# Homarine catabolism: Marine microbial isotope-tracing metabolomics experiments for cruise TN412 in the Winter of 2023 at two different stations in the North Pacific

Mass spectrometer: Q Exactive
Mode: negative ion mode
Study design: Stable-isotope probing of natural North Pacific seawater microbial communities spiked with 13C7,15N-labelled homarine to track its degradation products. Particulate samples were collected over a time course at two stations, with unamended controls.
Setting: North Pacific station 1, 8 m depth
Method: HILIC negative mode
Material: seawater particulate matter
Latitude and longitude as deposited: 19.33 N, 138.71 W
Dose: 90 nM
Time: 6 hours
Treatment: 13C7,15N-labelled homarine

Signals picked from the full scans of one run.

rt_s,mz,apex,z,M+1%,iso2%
1080,80.024,4.8e4,-,-,-
1080,112.050,4.3e4,-,-,-
1081,84.019,1.4e5,-,-,-
1081,137.046,9.6e4,-,-,-
1081,84.044,6.1e4,-,-,-
1081,99.055,5.6e4,-,-,-
1081,97.003,5.0e4,-,-,-
1081,170.047,4.7e4,-,-,-
1081,212.017,4.5e4,-,-,-
1081,300.924,4.2e4,-,-,-
1082,169.051,7.2e4,-,-,-
1082,159.030,6.4e4,-,-,-
1083,90.009,4.5e5,-,-,-
1083,95.060,6.7e4,-,-,-
1083,118.004,4.7e4,-,-,-
1083,190.062,4.7e4,-,-,-
1083,110.043,1.3e5,-,-,-
1083,73.016,9.3e4,-,-,-
1083,117.019,9.1e4,-,-,-
1083,112.039,8.5e4,-,-,-
1083,176.057,6.0e4,-,-,-
1083,66.017,5.1e4,-,-,-
1083,182.056,5.0e4,-,-,-
1083,69.016,4.4e4,-,-,-
1083,119.043,4.2e4,-,-,-
1085,198.956,7.5e4,-,-,-
1085,124.059,4.4e4,-,-,-
1086,61.017,1.4e5,-,-,-
1087,243.100,5.9e4,-,-,-
1087,256.424,5.6e4,-,-,-
1088,117.020,6.8e4,-,-,-
1088,115.014,6.6e4,-,-,-
1090,164.065,5.0e4,-,-,-
1090,194.969,4.1e4,-,-,-
1091,192.972,1.7e5,-,-,-
1091,166.061,1.3e5,-,-,-
1092,168.041,4.9e4,-,-,-
1095,117.020,8.9e4,-,-,-
1095,189.041,4.4e4,-,-,-
1096,147.067,3.4e5,-,-,-
1096,146.035,1.9e5,-,-,-
1096,173.083,1.5e5,-,-,-
1096,161.082,1.3e5,-,-,-
1096,119.060,1.3e5,-,-,-
1096,174.067,1.1e5,-,-,-
1096,228.089,1.1e5,-,-,-
1096,165.077,1.0e5,-,-,-
1096,199.062,6.6e4,-,-,-
1096,167.057,5.3e4,-,-,-
1096,100.003,6.3e4,-,-,-
1096,199.073,5.1e4,-,-,-
1096,221.445,4.2e4,-,-,-
1097,133.051,4.0e5,-,-,-
1097,189.078,2.5e5,-,-,-
1097,119.024,2.2e5,-,-,-
1097,161.046,2.0e5,-,-,-
1097,89.013,1.9e5,-,-,-
1097,146.071,1.9e5,-,-,-
1097,135.055,1.8e5,-,-,-
1097,134.071,1.4e5,-,-,-
1097,201.078,1.3e5,-,-,-
1097,117.020,1.1e5,-,-,-
1097,142.040,1.1e5,-,-,-
1097,135.067,1.0e5,-,-,-
1097,147.030,1.0e5,-,-,-
1097,196.062,9.8e4,-,-,-
1097,210.078,9.4e4,-,-,-
1097,117.045,8.3e4,-,-,-
1097,162.078,8.2e4,-,-,-
1097,172.051,7.1e4,-,-,-
1097,149.054,6.8e4,-,-,-
1097,147.056,6.4e4,-,-,-
1097,176.082,6.1e4,-,-,-
1097,188.094,5.8e4,-,-,-
1097,226.073,5.4e4,-,-,-
1097,185.046,5.0e4,-,-,-
1097,123.067,5.0e4,-,-,-
1097,141.020,5.0e4,-,-,-
1097,219.088,4.9e4,-,-,-
1098,162.066,3.0e5,-,-,-
1098,144.056,1.8e5,-,-,-
1098,96.056,1.7e5,-,-,-
1098,94.029,1.5e5,-,-,-
1098,120.019,1.4e5,-,-,-
1098,190.073,1.3e5,-,-,-
1098,156.056,1.0e5,-,-,-
1098,158.046,9.5e4,-,-,-
1098,184.937,5.5e4,-,-,-
1098,237.089,4.8e4,-,-,-
1098,215.094,4.5e4,-,-,-
1098,220.084,4.3e4,-,-,-
1099,157.051,4.2e5,-,-,-
1099,202.073,1.6e5,-,-,-
1099,176.046,7.8e4,-,-,-
1099,155.035,6.8e4,-,-,-
1099,218.104,6.7e4,-,-,-
1099,108.044,5.9e4,-,-,-
1099,224.094,5.2e4,-,-,-
1100,74.024,2.1e5,-,-,-
1100,160.051,2.0e5,-,-,-
1100,127.050,1.2e5,-,-,-
1100,72.008,8.9e4,-,-,-
1100,94.040,8.5e4,-,-,-
1100,162.030,6.6e4,-,-,-
1100,115.050,4.4e4,-,-,-
1100,151.039,4.1e4,-,-,-
1101,61.027,8.5e4,-,-,-
1101,232.084,5.5e4,-,-,-
1102,208.949,5.0e4,-,-,-
1103,117.019,7.8e4,-,-,-
1103,203.057,5.0e4,-,-,-
1104,249.970,5.4e4,-,-,-
1104,115.003,4.5e4,-,-,-
1104,255.100,4.4e4,-,-,-
1105,214.080,1.5e5,-,-,-
1105,263.912,5.1e4,-,-,-
1106,152.082,4.3e4,-,-,-
1107,165.041,6.1e4,-,-,-
1107,312.397,4.9e4,-,-,-
1108,193.973,5.0e4,-,-,-
1108,135.982,4.2e4,-,-,-
1109,117.020,9.6e4,-,-,-
1109,239.105,4.4e4,-,-,-
1109,135.019,6.1e4,-,-,-
1110,61.017,2.0e5,-,-,-
1110,61.027,7.0e4,-,-,-
1110,177.041,5.9e4,-,-,-
1110,232.084,5.4e4,-,-,-
1110,119.035,5.2e4,-,-,-
1110,217.073,4.6e4,-,-,-
1110,141.030,4.4e4,-,-,-
1110,115.050,4.3e4,-,-,-
1111,137.940,2.1e5,-,-,-
1111,61.017,1.4e5,-,-,-
1111,256.423,4.7e4,-,-,-
1111,194.970,4.2e4,-,-,-
1111,257.948,4.2e4,-,-,-
1112,135.944,4.7e5,-,-,-
1112,109.941,7.9e4,-,-,-
1112,129.055,4.4e4,-,-,-
1113,241.084,5.5e4,-,-,-
1113,253.924,5.5e4,-,-,-
1113,131.043,4.6e4,-,-,-
1113,164.057,4.3e4,-,-,-
1114,78.918,5.4e4,-,-,-
1114,148.112,4.3e4,-,-,-
1115,87.019,4.7e4,-,-,-
1115,99.925,4.2e4,-,-,-
1116,300.924,4.5e4,-,-,-
1117,221.445,4.7e4,-,-,-
1119,76.987,2.8e5,-,-,-
1119,221.439,4.2e4,-,-,-
1120,107.024,3.8e5,-,-,-
1120,98.035,1.2e5,-,-,-
1120,117.020,8.1e4,-,-,-
1120,84.027,6.1e4,-,-,-
1120,157.011,4.8e4,-,-,-
1120,112.050,4.3e4,-,-,-
1121,98.024,2.3e5,-,-,-
1121,138.030,9.9e4,-,-,-
1121,107.037,7.8e4,-,-,-
1121,100.039,7.5e4,-,-,-
1121,146.054,6.0e4,-,-,-
1121,168.041,6.0e4,-,-,-
1121,123.030,5.9e4,-,-,-
1121,255.923,5.9e4,-,-,-
1121,97.003,5.4e4,-,-,-
1121,174.974,4.9e4,-,-,-
1121,199.073,4.9e4,-,-,-
1121,159.030,4.8e4,-,-,-
1121,155.035,4.7e4,-,-,-
1121,229.084,4.6e4,-,-,-
1121,164.065,4.6e4,-,-,-
1121,141.066,4.6e4,-,-,-
1121,61.017,1.9e5,-,-,-
1121,93.028,4.6e4,-,-,-
1121,312.897,4.4e4,-,-,-
1123,188.094,6.4e4,-,-,-
1124,61.001,3.0e5,-,-,-
1124,208.949,5.5e4,-,-,-
1125,257.948,4.3e4,-,-,-
1128,311.398,4.4e4,-,-,-
1129,220.938,4.5e4,-,-,-
1130,256.922,5.2e4,-,-,-
1131,61.027,7.0e4,-,-,-
1132,220.944,8.5e4,-,-,-
1132,230.955,5.6e4,-,-,-
1132,310.897,4.2e4,-,-,-
1133,148.112,4.6e4,-,-,-
1134,311.897,5.8e4,-,-,-
1134,221.943,4.8e4,-,-,-
1134,112.998,4.4e4,-,-,-
1135,151.039,4.9e4,-,-,-
1136,61.002,1.3e5,-,-,-
1138,221.937,4.3e4,-,-,-
1140,80.964,4.5e5,-,-,-
1141,145.051,2.3e5,-,-,-
1141,150.066,1.7e5,-,-,-
1141,171.138,4.3e4,-,-,-
1143,61.036,6.9e4,-,-,-
